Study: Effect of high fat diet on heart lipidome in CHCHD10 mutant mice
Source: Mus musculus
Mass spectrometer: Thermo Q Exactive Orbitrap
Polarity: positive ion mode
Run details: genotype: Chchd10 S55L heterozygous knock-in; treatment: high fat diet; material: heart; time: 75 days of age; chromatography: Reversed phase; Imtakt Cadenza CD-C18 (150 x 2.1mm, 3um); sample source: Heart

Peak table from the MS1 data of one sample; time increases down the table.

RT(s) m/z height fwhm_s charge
1492 1042.909 7.3e5 11 -
1492 886.783 5.3e5 10 -
1492 969.748 5.1e5 10 -
1492 629.550 5.1e5 10 -
1492 782.757 3.4e5 10 -
1493 884.772 4.6e6 12 -
1493 879.747 9.0e5 13 -
1493 1074.892 2.7e5 12 -
1494 904.737 3.3e6 12 1
1494 921.867 1.9e6 12 -
1494 935.879 1.6e6 12 -
1495 579.535 3.3e6 12 1
1495 899.745 1.7e6 13 1
1497 857.756 3.2e6 11 1
1497 936.891 1.9e6 11 1
1497 922.877 1.8e6 12 -
1497 885.773 1.7e6 11 -
1497 994.763 9.0e5 16 1
1497 532.411 7.5e5 162 -
1497 653.550 4.7e5 8 -
1497 1058.998 3.6e5 6 -
1498 873.730 5.7e5 8 -
1498 552.507 3.9e5 27 -
1498 717.636 3.4e5 4 -
1498 995.920 3.3e5 5 -
1498 290.269 2.7e5 10 -
1499 968.748 5.6e5 13 -
1499 613.555 5.0e5 7 -
1500 1008.892 4.4e6 16 1
1500 943.807 1.9e6 13 1
1500 971.881 1.5e6 14 -
1500 1034.908 1.3e6 25 1
1500 895.807 1.1e6 17 1
1500 891.779 9.4e5 12 -
1500 987.833 8.5e5 13 -
1500 921.821 6.6e5 16 -
1500 922.829 6.3e5 10 -
1500 848.806 4.3e5 10 -
1500 874.821 4.2e5 10 1
1500 976.831 3.9e5 13 -
1500 618.512 3.5e5 18 -
1500 758.570 3.4e5 7 -
1501 917.792 2.2e6 14 1
1501 371.358 6.9e5 10 -
1501 1022.949 5.1e5 8 1
1501 639.571 3.0e5 12 -
1501 847.757 2.6e5 18 -
1503 961.819 2.0e6 13 1
1503 671.573 1.7e6 7 1
1503 908.770 8.0e5 18 -
1503 1014.884 7.7e5 10 1
1503 996.933 6.3e5 12 1
1503 1066.972 3.3e5 10 -
1504 693.637 4.3e5 7 -
1504 988.832 4.2e5 7 -
1504 839.746 4.0e5 7 1
1504 662.717 3.6e5 7 1
1505 866.815 2.5e6 11 1
1505 897.782 6.0e5 10 -
1505 808.774 5.8e5 8 1
1505 831.803 5.0e5 13 -
1505 977.790 3.4e5 12 -
1505 1013.852 3.1e5 12 -
1506 793.556 3.0e5 14 -
1506 804.780 2.7e5 6 -
1507 589.555 5.2e6 8 1
1507 845.795 2.1e6 8 1
1507 946.915 1.4e6 7 1
1507 788.615 7.5e5 36 -
1507 718.649 5.7e5 6 1
1507 926.855 4.1e5 14 -
1507 856.743 2.6e5 12 -
1507 996.842 2.6e5 10 -
1507 744.554 2.6e5 8 -
1507 812.616 2.6e5 13 -
1509 867.777 5.0e6 10 1
1509 841.761 3.1e6 10 1
1509 893.792 2.5e6 10 1
1509 591.571 1.7e6 10 1
1509 920.900 1.1e6 6 1
1509 871.810 1.0e6 10 1
1509 1042.972 9.2e5 10 1
1509 1028.955 8.6e5 8 1
1509 765.578 7.8e5 162 -
1509 972.933 6.6e5 8 1
1509 632.529 6.2e5 145 -
1509 996.890 5.2e5 13 1
1509 1068.987 3.0e5 5 -
1509 879.853 2.9e5 6 -
1509 794.723 2.6e5 31 -
1510 990.884 3.7e6 12 1
1510 963.832 2.3e6 11 -
1510 1016.956 2.0e6 11 1
1510 819.779 1.4e6 7 1
1510 1016.899 1.4e6 11 1
1510 750.559 4.6e5 169 -
1510 561.524 3.8e5 11 -
1510 570.457 2.9e5 22 -
1510 1022.905 2.7e5 11 -
1510 918.884 2.5e5 7 1
1511 537.523 3.3e6 8 1
1511 810.790 2.9e6 8 1
1511 989.849 6.7e5 10 -
1511 815.745 5.7e5 8 1
1511 1022.796 5.3e5 8 1
1511 995.838 4.6e5 8 -
1511 979.806 4.1e5 11 1
1511 631.565 4.1e5 10 -
1511 793.762 3.0e5 5 -
1511 794.765 2.9e5 5 -
1512 976.925 2.2e6 10 1
1512 605.550 2.1e6 8 1
1512 565.555 1.5e6 11 1
1512 1002.941 1.3e6 11 1
1512 953.792 1.0e6 8 1
1512 633.581 6.2e5 8 -
1512 634.584 4.2e5 6 -
1512 655.565 2.8e5 12 -
1512 985.796 2.7e5 5 -
1513 990.940 2.9e6 10 1
1513 948.890 1.7e6 13 1
1513 927.776 1.4e6 7 1
1513 607.566 1.1e6 8 1
1513 969.822 9.9e5 10 1
1513 996.781 9.3e5 7 1
1513 663.949 4.6e5 142 -
1513 907.944 4.0e5 6 -
1513 482.406 3.0e5 148 -
1513 818.795 2.6e5 10 -
1515 885.787 2.6e6 10 1
1515 964.923 1.2e6 10 1
1515 950.907 1.1e6 7 1
1515 579.535 8.9e5 10 1
1515 923.840 7.3e5 17 1
1515 737.058 6.7e5 147 -
1515 901.761 5.2e5 7 1
1515 529.440 4.2e5 137 -
1515 970.767 3.0e5 7 1
1516 897.826 7.9e5 8 1
1516 1024.964 4.6e5 13 -
1516 923.883 3.9e5 7 -
1516 510.561 3.6e5 8 -
1516 959.781 2.9e5 13 1
1516 1044.929 2.9e5 21 -
1517 515.425 3.9e5 140 -
1517 998.950 3.6e5 8 1
1517 677.000 3.4e5 140 1
1518 1010.908 2.5e6 19 1
1518 1127.061 2.0e6 7 1
1518 919.808 1.7e6 11 1
1518 1036.923 1.2e6 12 1
1518 971.838 1.1e6 12 1
1518 662.948 8.9e5 148 -
1518 998.907 5.7e5 11 1
1518 876.837 4.7e5 8 1
1518 606.654 3.2e5 7 -
1518 735.063 3.1e5 141 -
1518 695.011 2.9e5 130 -
1518 950.861 2.7e5 8 -
1518 1050.979 2.7e5 8 1
1519 946.879 3.5e6 11 1
1519 972.894 2.2e6 12 1
1519 945.823 1.7e6 13 1
1519 850.822 5.5e5 11 1
1519 660.953 4.2e5 160 -
1519 1025.968 3.2e5 10 -
1519 1015.865 3.1e5 12 -
1521 920.863 2.7e6 11 1
1522 895.851 7.2e5 13 1
1522 1026.996 5.8e5 6 1
1523 675.678 1.8e6 7 1
1523 680.633 8.7e5 7 1
1523 858.827 4.3e5 10 1
1524 668.634 4.8e5 6 1
1524 832.811 4.7e5 8 1
1524 645.618 3.1e5 8 1
1524 806.796 3.0e5 12 -
1524 643.602 2.8e5 12 -
1524 954.888 2.6e5 13 -
1526 1012.922 1.5e6 13 1
1526 617.587 7.6e5 10 1
1526 1071.001 2.5e5 11 1
1527 591.571 5.5e6 7 1
1527 869.793 4.5e6 7 1
1527 895.809 2.6e6 10 1
1527 1018.916 1.9e6 10 1
1527 563.540 1.7e6 8 1
1527 847.811 1.4e6 7 1
1527 921.823 1.3e6 10 1
1527 948.931 1.2e6 6 1
1527 619.602 6.9e5 10 1
1527 974.948 6.1e5 8 1
1527 873.826 6.0e5 8 1
1527 885.765 4.2e5 9 -
1527 899.841 3.6e5 10 1
1527 1030.972 3.2e5 12 1
1527 1000.965 2.9e5 8 1
1527 1023.869 2.5e5 8 1
1528 565.555 3.9e6 9 1
1528 992.903 3.0e6 10 1
1528 965.849 1.6e6 9 -
1528 593.586 8.6e5 10 1
1528 991.865 8.6e5 11 -
1528 537.523 6.9e5 10 -
1528 1044.988 4.5e5 11 1
1528 738.059 3.6e5 142 1
1528 906.884 3.2e5 7 -
1528 981.825 3.0e5 9 1
1528 751.563 2.6e5 149 -
1528 633.532 2.6e5 142 -
1529 838.822 5.3e6 9 1
1529 843.777 1.5e6 9 1
1529 997.854 5.2e5 9 1
1529 821.794 5.1e5 9 1
1529 1018.972 4.7e5 10 1
1529 922.916 3.1e5 7 -
1529 1005.960 2.7e5 10 1
1532 939.832 1.4e6 9 -
1533 968.899 4.6e6 13 1
1533 1020.929 1.0e6 17 1
1533 973.854 8.7e5 12 1
1533 913.816 6.3e5 7 1
1533 999.869 3.9e5 16 -
1533 992.955 3.2e5 7 1
1533 846.828 2.6e5 10 -
1534 994.914 2.2e6 16 1
1534 925.854 3.2e5 18 -
1534 951.870 2.5e5 20 -
1535 942.882 5.1e6 23 1
1535 947.839 9.3e5 10 1
1535 1038.939 7.5e5 12 1
1535 415.212 2.6e5 139 -
1536 1000.926 5.2e5 13 1
1536 923.883 4.8e5 16 1
1536 664.946 3.0e5 143 -
1536 878.854 2.9e5 9 1
1538 974.911 1.4e6 10 1
1538 1179.102 2.8e5 7 1
1539 948.895 1.1e6 12 1
1541 970.915 2.9e6 11 1
1541 645.618 5.4e5 11 1
1541 975.869 5.3e5 10 1
1541 860.843 3.5e5 11 1
1543 944.900 4.1e6 11 1
1543 1040.951 2.7e5 32 1
1544 918.885 5.4e6 11 1
1544 923.840 1.3e6 11 1
1544 1014.940 1.2e6 12 1
1544 949.855 9.3e5 10 1
1544 834.827 4.5e5 10 1
1544 1002.981 3.2e5 11 1
1544 901.858 2.5e5 10 1
1545 619.603 1.4e6 10 1
1545 501.409 2.8e5 138 -
1546 897.824 1.7e6 9 1
1546 976.966 3.5e5 9 1
1548 988.926 3.1e6 11 1
1548 993.882 4.0e5 10 -
1548 875.843 3.6e5 9 1
1549 866.854 3.9e6 9 1
1549 962.910 3.2e6 10 1
1549 593.587 1.7e6 9 1
1549 871.809 1.2e6 9 1
1549 1022.947 7.5e5 14 1
1549 565.555 7.0e5 9 1
1549 967.865 4.3e5 9 -
1549 849.828 3.4e5 6 1
1549 621.617 2.6e5 14 1
1550 937.899 1.0e6 10 1
1550 1001.887 3.2e5 11 1
1551 996.932 1.6e6 11 1
1555 950.911 5.2e5 16 1
1555 1002.943 3.2e5 14 1
1557 976.927 4.1e5 14 1
1561 972.932 1.7e6 11 1
1561 673.650 4.1e5 9 1
1562 946.917 3.1e6 10 1
1562 977.887 3.7e5 12 1
1562 862.860 2.7e5 12 1
1564 951.872 7.5e5 10 1
1565 647.634 7.1e5 10 1
1565 1016.956 5.5e5 11 1
1566 920.901 2.9e6 10 1
1566 925.856 8.2e5 9 1
1569 990.941 7.2e5 10 1
1569 621.619 4.7e5 10 1
1570 894.886 1.2e6 10 1
1570 899.841 4.2e5 10 1
1570 965.930 3.1e5 16 1
1571 1024.964 3.3e5 11 1
1583 890.891 2.6e5 11 1
1584 974.949 6.1e5 10 1
1588 948.933 8.7e5 10 1
1588 953.888 2.6e5 10 1
1593 922.918 3.1e5 9 1
1607 1125.053 2.7e5 10 1
1632 786.602 1.0e6 5 1
1632 810.602 6.9e5 5 1
1632 788.616 6.4e5 5 1
1632 760.586 3.8e5 5 1
1632 834.602 2.9e5 5 1
1642 365.106 3.5e5 11 1
1643 553.391 5.3e5 55 1
1644 784.584 5.5e6 5 1
1644 810.600 5.0e6 5 1
1644 788.616 4.7e6 5 1
1644 834.601 2.8e6 5 1
1644 902.817 2.7e6 5 1
1644 876.802 2.1e6 5 1
1644 900.802 2.0e6 5 1
1644 627.535 1.9e6 5 -
1644 768.555 1.5e6 5 1
1644 874.786 1.5e6 5 1
1644 792.554 1.4e6 5 1
1644 599.504 1.1e6 5 1
1644 832.584 1.1e6 5 1
1644 907.772 8.8e5 5 1
1644 744.555 7.9e5 5 1
1644 766.536 7.8e5 7 -
1644 787.667 7.2e5 7 -
1644 928.832 7.2e5 5 1
1644 926.817 6.9e5 5 1
1644 881.758 6.9e5 5 1
1644 898.787 6.8e5 5 1
1644 393.298 6.8e5 12 1
1644 905.758 6.7e5 5 1
1644 815.700 6.6e5 5 -
1644 814.632 6.5e5 5 1
1644 776.559 6.2e5 7 -
1644 794.568 6.1e5 5 1
1644 850.786 6.1e5 5 1
1644 734.570 5.7e5 5 -
1644 930.847 5.7e5 7 1
1644 748.529 5.6e5 7 -
1644 836.546 5.4e5 5 -
1644 924.802 5.1e5 5 1
1644 879.742 5.1e5 5 1
1644 909.786 4.8e5 5 1
1644 601.520 4.7e5 5 1
1644 838.632 4.4e5 5 -
1644 577.520 4.3e5 5 -
1644 759.637 4.2e5 7 -
1644 952.831 4.1e5 4 -
1644 829.798 3.9e5 7 1
1644 603.536 3.8e5 5 -
1644 752.561 3.7e5 7 -
1644 872.772 3.5e5 5 -
1644 812.656 3.5e5 6 -
1644 746.567 3.4e5 7 -
1644 447.904 3.3e5 10 -
1644 950.817 3.2e5 4 -
1644 922.789 2.9e5 7 -
1644 731.607 2.9e5 7 -
1644 719.855 2.6e5 7 -
1644 801.687 2.6e5 4 -
1644 954.846 2.6e5 4 -
1644 515.892 2.6e5 7 -
1646 430.914 9.0e5 10 -
1646 498.902 6.3e5 9 -
1646 362.926 6.1e5 10 -
1646 566.889 5.4e5 6 -
1646 702.864 5.2e5 7 -
1646 497.480 5.0e5 7 2
1646 634.877 4.4e5 5 -
1646 770.852 4.2e5 6 -
1646 395.411 3.5e5 7 -
1646 838.839 3.5e5 7 -
1646 993.953 3.0e5 7 1
1647 331.989 4.1e5 9 3
1648 608.877 3.4e5 9 -
1649 409.272 3.3e5 11 1
1651 1164.384 5.2e5 13 1
1652 932.310 6.8e5 14 -
1652 935.108 6.5e5 7 1
1652 776.425 5.6e5 6 3
1652 897.731 5.4e5 9 1
1652 824.553 5.2e5 4 -
1652 931.507 4.5e5 14 -
1652 895.715 3.8e5 9 1
1652 1119.177 3.4e5 9 -
1652 1116.320 3.1e5 5 -
1652 871.714 2.9e5 5 1
1652 1118.891 2.8e5 9 -
1653 768.553 3.1e6 6 1
1653 792.553 3.0e6 6 1
1653 734.569 3.0e6 5 1
1653 790.573 1.5e6 5 -
1653 792.589 1.4e6 6 1
1653 902.815 1.4e6 7 1
1653 744.554 1.4e6 6 1
1653 814.630 1.4e6 6 1
1653 900.800 1.3e6 7 1
1653 748.527 1.3e6 6 1
1653 931.909 1.2e6 14 1
1653 874.785 1.2e6 7 1
1653 731.606 1.1e6 6 1
1653 753.613 9.8e5 5 1
1653 932.110 9.6e5 14 -
1653 766.574 9.0e5 6 1
1653 766.537 8.8e5 6 1
